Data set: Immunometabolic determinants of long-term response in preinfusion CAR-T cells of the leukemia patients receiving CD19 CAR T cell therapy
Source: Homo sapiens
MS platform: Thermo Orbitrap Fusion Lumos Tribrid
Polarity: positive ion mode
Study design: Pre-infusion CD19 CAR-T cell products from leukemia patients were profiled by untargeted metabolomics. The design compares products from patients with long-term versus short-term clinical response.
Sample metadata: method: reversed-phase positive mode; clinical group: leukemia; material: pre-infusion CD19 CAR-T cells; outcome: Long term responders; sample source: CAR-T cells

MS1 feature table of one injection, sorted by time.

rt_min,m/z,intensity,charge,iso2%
9.02,440.3585,2.9e5,-,-
9.02,421.2329,2.4e5,-,-
9.04,395.2770,1.5e6,1,-
9.04,396.3321,2.7e5,-,-
9.04,373.2950,2.5e5,-,-
9.05,335.2785,2.1e5,-,-
9.05,444.3324,1.8e5,-,-
9.06,139.9878,1.0e6,-,-
9.06,291.2531,2.3e5,-,-
9.06,413.3083,1.7e5,-,-
9.07,804.5517,1.5e6,-,-
9.07,746.6067,1.3e6,1,-
9.07,746.5694,1.0e6,-,-
9.07,812.6150,9.1e5,1,-
9.07,802.7266,8.8e5,-,-
9.07,811.6692,8.3e5,-,-
9.07,785.6535,7.8e5,-,-
9.07,757.5568,7.5e5,-,-
9.07,706.5383,7.1e5,1,-
9.07,759.6379,6.8e5,1,-
9.07,763.5971,6.4e5,1,-
9.07,720.5907,6.1e5,-,-
9.07,731.6066,5.7e5,1,22
9.07,800.6163,5.6e5,-,-
9.07,781.5569,5.2e5,-,-
9.07,801.6842,5.1e5,-,-
9.07,754.5370,4.8e5,1,-
9.07,814.6310,4.8e5,1,-
9.07,675.5439,4.6e5,1,-
9.07,724.5283,4.6e5,-,-
9.07,748.5835,4.2e5,-,-
9.07,745.5572,2.6e5,-,-
9.07,721.5578,2.4e5,-,-
9.07,796.6214,2.4e5,-,-
9.07,794.6057,2.0e5,-,-
9.07,828.5515,2.0e5,1,-
9.07,397.2929,1.9e5,-,-
9.07,879.7024,1.8e5,-,-
9.07,269.2112,1.8e5,-,-
9.08,110.0712,7.5e5,-,-
9.08,454.2932,4.4e5,-,-
9.08,128.1182,4.2e5,-,-
9.08,357.2821,3.1e5,-,-
9.08,226.0976,2.3e5,-,-
9.08,572.3352,2.0e5,-,-
9.09,116.0525,7.1e5,-,-
9.09,200.2010,2.7e5,-,-
9.11,530.3246,4.1e5,1,-
9.11,258.2428,3.6e5,-,-
9.11,213.1669,3.2e5,-,-
9.11,372.3474,2.0e5,-,-
9.11,394.3293,1.8e5,-,-
9.11,383.3310,1.8e5,-,-
9.11,354.3367,1.8e5,-,-
9.12,139.9878,1.0e6,-,-
9.12,178.2852,7.2e5,-,-
9.12,776.5790,4.0e5,1,-
9.12,828.7371,2.2e5,-,-
9.14,149.0234,7.8e5,-,-
9.14,297.0826,5.3e5,1,-
9.14,279.1591,4.3e5,-,-
9.14,389.1121,2.8e5,-,-
9.14,214.2165,1.8e5,-,-
9.15,158.9612,2.1e5,-,-
9.18,130.1589,5.5e5,-,-
9.18,383.2978,3.7e5,-,-
9.19,775.6044,9.7e5,-,-
9.19,113.0708,7.7e5,-,-
9.19,787.6683,6.4e5,-,-
9.19,772.5849,4.7e5,1,-
9.19,184.0734,3.8e5,-,-
9.19,365.2871,3.8e5,-,-
9.19,744.5906,1.8e5,-,-
9.20,355.2845,1.3e6,-,-
9.20,395.2769,1.2e6,-,-
9.20,140.0817,1.1e6,-,-
9.20,163.0977,5.8e5,-,-
9.20,153.1135,5.0e5,-,-
9.20,368.4251,4.8e5,-,-
9.20,768.5903,3.3e5,1,-
9.20,323.2766,3.1e5,-,-
9.20,834.5978,2.9e5,-,-
9.20,179.0928,2.9e5,-,-
9.20,856.5839,2.4e5,1,-
9.21,339.2715,1.4e6,1,-
9.21,807.5726,1.0e6,-,-
9.21,805.5552,7.8e5,-,-
9.21,341.2872,5.0e5,1,-
9.21,122.0713,4.8e5,-,-
9.21,720.5539,4.6e5,-,-
9.21,836.6153,4.1e5,1,-
9.21,769.5571,3.7e5,-,-
9.21,831.5717,2.4e5,-,-
9.21,622.4811,1.9e5,-,-
9.22,832.5841,5.8e5,-,-
9.22,817.7068,4.0e5,-,-
9.22,786.6554,3.0e5,-,-
9.22,725.5309,2.0e5,-,-
9.22,347.2766,1.9e5,-,-
9.23,801.7237,2.7e5,-,-
9.23,480.3088,2.6e5,1,-
9.23,737.5794,2.2e5,-,-
9.24,496.3401,6.0e5,-,-
9.24,721.5941,2.5e5,-,-
9.25,416.3526,3.0e5,1,-
9.25,718.5367,1.7e5,-,-
9.26,405.3195,9.4e5,1,-
9.27,353.2872,3.6e5,-,-
9.28,178.2852,6.9e5,-,-
9.28,390.3216,5.4e5,-,-
9.28,373.2950,3.6e5,-,-
9.28,749.5879,2.1e5,-,-
9.29,759.5730,1.4e6,-,-
9.29,780.5534,9.5e5,-,-
9.29,139.9878,6.9e5,-,-
9.29,130.1589,6.2e5,-,-
9.29,123.0803,5.2e5,-,-
9.29,747.5729,4.9e5,-,-
9.29,546.4886,4.9e5,1,-
9.29,830.5677,4.7e5,-,-
9.29,650.4395,3.9e5,-,-
9.29,730.5386,3.5e5,1,-
9.29,801.6193,3.0e5,1,-
9.29,838.6302,2.9e5,-,-
9.29,794.5677,2.9e5,-,-
9.29,772.6223,2.8e5,-,-
9.29,760.6473,2.8e5,-,-
9.29,766.5366,2.7e5,-,-
9.29,788.6715,2.6e5,-,-
9.29,770.5661,2.6e5,-,-
9.29,674.5057,2.0e5,-,-
9.29,702.5629,2.0e5,-,-
9.29,337.2739,1.8e5,-,-
9.29,748.6159,1.7e5,-,-
9.30,878.6997,2.5e5,-,-
9.30,776.6097,1.9e5,-,-
9.31,703.5751,7.8e5,1,-
9.31,111.0916,6.7e5,-,-
9.31,128.1181,5.0e5,-,-
9.31,829.7453,4.8e5,-,-
9.31,155.1291,2.6e5,-,-
9.31,140.1181,2.2e5,-,-
9.31,630.4792,2.2e5,1,-
9.31,167.1290,2.0e5,-,-
9.31,192.1244,1.9e5,-,-
9.32,130.1589,6.1e5,-,-
9.32,701.5597,3.6e5,-,-
9.32,833.5877,3.2e5,-,-
9.33,785.5843,9.3e5,-,-
9.33,438.2981,7.4e5,1,-
9.33,744.5540,4.6e5,-,-
9.33,270.2424,3.1e5,-,-
9.33,586.4527,2.2e5,-,-
9.33,753.5624,1.8e5,-,-
9.34,244.2456,1.2e6,-,-
9.34,542.4266,2.5e5,-,-
9.34,325.2924,2.3e5,-,-
9.35,113.0708,6.8e5,-,-
9.35,122.0712,6.1e5,-,-
9.35,202.1084,3.8e5,-,-
9.35,140.0817,9.9e5,-,-
9.35,126.1025,7.2e5,-,-
9.35,110.0712,6.9e5,-,-
9.35,163.0977,6.6e5,-,-
9.35,151.0978,5.3e5,-,-
9.35,112.0868,5.0e5,-,-
9.35,136.0868,4.9e5,-,-
9.35,138.1025,3.8e5,-,-
9.35,161.0821,3.6e5,-,-
9.35,179.0929,3.4e5,-,-
9.35,165.1134,3.4e5,-,-
9.35,149.0822,3.3e5,-,-
9.35,175.0978,2.6e5,-,-
9.35,138.0660,2.3e5,-,-
9.35,150.1026,2.2e5,-,-
9.35,109.0759,1.9e5,-,-
9.35,190.1087,1.9e5,-,-
9.35,181.1085,1.9e5,-,-
9.36,498.4003,2.9e5,-,-
9.39,392.3977,3.7e5,1,-
9.39,752.5591,3.4e5,-,-
9.39,431.3352,2.9e5,1,-
9.39,858.5989,2.5e5,-,-
9.39,558.3193,2.4e5,-,-
9.39,454.3742,2.3e5,-,-
9.39,796.5820,2.0e5,-,-
9.39,590.4270,1.9e5,-,-
9.39,451.3241,1.7e5,-,-
9.40,380.3314,2.8e5,-,-
9.40,410.3479,1.8e5,-,-
9.42,339.2895,3.5e5,-,-
9.42,321.2790,1.8e5,-,-
9.44,178.2835,5.3e5,-,-
9.44,270.2792,2.3e5,-,-
9.45,368.3161,1.8e5,-,-
9.46,118.0862,1.1e6,-,-
9.46,130.1589,7.1e5,-,-
9.47,550.6290,3.7e5,1,-
9.48,123.0803,4.7e5,-,-
9.49,130.1589,7.1e5,-,-
9.51,520.3951,1.8e5,2,-
9.52,126.1025,8.7e5,-,-
9.53,111.0916,7.8e5,-,-
9.53,128.1181,5.5e5,-,-
9.53,155.1291,2.8e5,-,-
9.54,178.2855,5.7e5,-,-
9.54,644.4947,2.8e5,1,-
9.54,123.0801,4.0e5,-,-
9.56,479.3553,7.0e5,1,-
9.56,556.4422,5.5e5,1,-
9.56,600.4687,3.3e5,1,-
9.56,837.6816,2.5e5,-,-
9.56,518.3221,2.3e5,-,-
9.56,310.1149,2.1e5,-,-
9.56,522.3558,2.0e5,-,-
9.57,496.3401,1.3e6,1,5
9.57,110.0712,1.2e6,-,-
9.57,140.0817,1.1e6,-,-
9.57,628.1950,9.1e5,1,-
9.57,113.0708,9.1e5,-,-
9.57,139.9877,7.1e5,-,-
9.57,512.4159,6.7e5,1,-
9.57,136.0868,6.2e5,-,-
9.57,742.5383,2.6e5,1,-
9.57,611.1852,2.4e5,-,-
9.57,562.3949,1.9e5,-,-
9.59,468.3897,1.0e6,1,-
9.61,424.3636,1.3e6,1,-
9.61,126.1025,1.1e6,1,-
9.61,151.0977,8.3e5,-,-
9.61,138.1024,5.5e5,-,-
9.61,140.1181,2.5e5,-,-
9.61,142.0974,2.4e5,-,-
9.62,380.3372,9.6e5,1,-
9.62,195.1229,4.0e5,-,-
9.62,363.3107,2.7e5,-,-
9.63,139.9878,1.0e6,-,-
9.63,336.3111,5.6e5,1,-
9.63,610.1845,4.6e5,-,-
9.63,612.1829,2.0e5,1,-
9.64,153.1135,7.4e5,-,-
9.64,336.3262,4.6e5,1,-
9.65,113.0708,1.2e6,-,-
9.65,140.0817,1.2e6,-,-
9.65,163.0977,1.0e6,1,-
9.65,112.0868,9.8e5,-,-
9.65,165.1134,5.7e5,-,-
9.65,192.1244,3.6e5,-,-
9.65,428.3372,3.4e5,-,-
9.66,125.0902,8.6e5,-,-
9.66,600.4683,2.1e5,-,-
9.66,169.1083,1.9e5,-,-
9.67,118.0862,9.6e5,1,-
9.70,480.1574,8.8e5,1,27
9.71,299.0619,1.2e6,1,14
9.71,445.1203,1.2e6,1,26
9.71,248.0590,9.5e5,-,-
9.71,281.0511,7.8e5,-,-
9.71,322.0779,5.2e5,1,-
9.71,429.0890,3.6e5,1,26
9.71,149.0449,3.5e5,-,-
9.71,167.0554,2.6e5,-,-
9.71,224.0634,2.2e5,-,-
9.72,139.9878,1.3e6,-,-
9.72,275.2371,1.7e5,-,-
9.72,111.0201,1.3e6,-,-
9.72,184.9856,9.9e5,-,-
9.72,130.1589,9.5e5,-,-
9.72,112.0178,5.6e5,-,-
9.72,141.9833,5.3e5,-,-
9.72,242.2480,4.9e5,-,-
9.72,186.9811,4.1e5,-,-
9.72,100.5099,4.0e5,-,-
9.72,549.4162,2.7e5,2,-
9.72,140.9956,2.2e5,-,-
9.73,376.3187,3.7e5,-,-
9.74,113.0708,1.1e6,-,-
9.74,319.2998,4.2e5,1,-
9.76,512.4679,5.3e5,1,-
9.76,155.1291,3.2e5,-,-
9.76,154.9902,2.0e5,-,-
9.76,284.2404,1.9e5,-,-
9.77,674.4628,3.5e5,1,-
9.79,113.9636,4.9e5,-,-
9.80,881.7997,1.4e6,-,-
9.80,548.3012,9.7e5,1,-
9.80,702.2139,7.9e5,1,54
9.80,663.4541,7.0e5,-,-
9.80,577.5194,6.0e5,1,-
9.80,604.3641,4.2e5,-,-
9.80,494.8119,3.9e5,-,-
9.80,397.2011,2.7e5,-,-
9.80,589.3275,2.6e5,-,-
9.80,699.5958,2.6e5,-,-
9.80,509.3658,2.5e5,1,-
9.80,781.3887,2.4e5,-,-
9.80,518.4934,2.3e5,-,-
9.80,923.8374,2.3e5,-,-
9.80,311.2947,2.1e5,-,-
9.80,854.5687,2.0e5,-,-
9.80,119.0855,1.8e5,-,-
9.80,110.0199,1.8e5,-,-
9.81,680.3477,1.4e6,1,-
9.81,682.3631,1.3e6,1,-
9.81,111.0916,1.2e6,-,-
9.81,178.2832,1.1e6,-,-
9.81,153.1135,9.9e5,-,-
9.81,1292.1335,9.3e5,-,-
9.81,269.0995,5.0e5,1,-
9.81,1293.1105,3.9e5,-,-
9.81,975.9618,3.8e5,-,-
9.81,140.1181,3.7e5,-,-
9.81,126.0661,2.9e5,-,-
9.81,114.1025,1.7e5,-,-
9.82,410.3743,2.7e5,-,-
9.83,335.2946,1.5e6,1,-
9.83,374.3030,6.0e5,-,-
9.83,658.5105,3.6e5,1,-
9.83,425.4106,3.0e5,-,-
9.83,702.5363,2.7e5,1,-
9.83,576.4106,2.7e5,-,-
9.83,307.2997,2.2e5,-,-
9.85,614.4840,5.6e5,1,-
9.85,427.3032,3.3e5,-,-
9.85,121.0635,2.1e5,-,-
9.86,178.2860,4.8e5,-,-
9.86,653.4415,3.1e5,1,-
9.86,670.4682,2.9e5,1,-
9.87,223.9885,2.9e5,-,-
9.87,571.4612,1.8e5,-,-
9.89,300.2900,1.9e5,-,-
9.90,163.0977,1.5e6,-,-
9.90,140.0817,1.4e6,-,-
9.90,123.0791,6.0e5,-,-
9.90,179.0928,5.3e5,-,-
9.90,125.0709,5.1e5,-,-
9.90,482.4053,1.2e6,-,-
9.90,526.4315,8.4e5,1,-
9.90,570.4578,6.7e5,-,-
9.90,178.1088,4.3e5,-,-
9.90,578.4370,2.9e5,2,-
9.92,124.0523,4.6e5,-,-
9.93,464.3583,3.5e5,1,-
9.93,483.4081,3.0e5,-,-
9.94,438.3791,1.4e6,1,-
9.94,394.3528,1.0e6,1,-
9.94,350.3266,4.9e5,-,-
9.96,242.2479,4.1e5,-,-
9.97,313.2739,5.8e5,-,-
9.98,422.3479,5.6e5,1,-
9.98,405.3211,3.0e5,-,-
9.99,377.3264,3.0e5,-,-
9.99,165.9828,3.0e5,-,-
9.99,776.5154,2.3e5,1,-
10.00,138.1024,6.1e5,-,-
10.00,850.7837,2.6e5,-,-
10.00,849.7738,2.4e5,-,-
10.00,683.3472,2.9e5,-,-
10.01,178.2828,4.1e5,-,-
10.02,136.0868,1.2e6,-,-
10.02,165.1134,7.9e5,-,-
10.02,137.0821,7.8e5,-,-
10.02,433.3507,6.9e5,1,-
10.02,175.0978,4.8e5,-,-
10.02,177.1135,4.6e5,-,-
10.02,176.0931,4.2e5,-,-
10.02,148.0869,4.2e5,-,-
10.02,134.0712,3.8e5,-,-
10.02,121.0635,3.6e5,-,-
10.02,188.0931,3.5e5,-,-
10.02,200.0931,3.4e5,-,-
10.02,520.5091,3.2e5,-,-
10.02,120.0556,3.1e5,-,-
10.02,152.0819,3.1e5,-,-
10.02,166.0974,2.8e5,-,-
10.02,135.0791,2.8e5,-,-
10.02,154.0974,2.8e5,-,-
10.02,214.1086,2.0e5,-,-
10.05,111.0916,1.4e6,-,-
10.05,153.1135,1.2e6,-,-
10.05,128.1181,8.8e5,-,-
10.05,113.1072,6.5e5,-,-
10.05,852.2500,6.1e5,-,-
10.05,167.1290,5.7e5,-,-
10.05,152.1182,4.5e5,-,-
10.05,179.1292,4.1e5,-,-
10.05,125.1072,3.3e5,-,-
10.05,194.1401,3.1e5,-,-
10.05,180.1245,3.0e5,-,-
10.05,154.1339,2.2e5,-,-
10.06,124.0523,4.2e5,-,-
10.08,151.0978,1.3e6,-,-
10.08,153.1135,9.0e5,-,-
10.08,165.1134,8.4e5,-,-
10.08,197.1033,1.8e5,-,-
10.09,123.0793,1.5e6,-,-
10.09,179.0928,8.4e5,-,-
10.09,850.2510,8.2e5,1,-
10.09,512.4680,6.4e5,-,-
10.09,178.1088,5.2e5,-,-
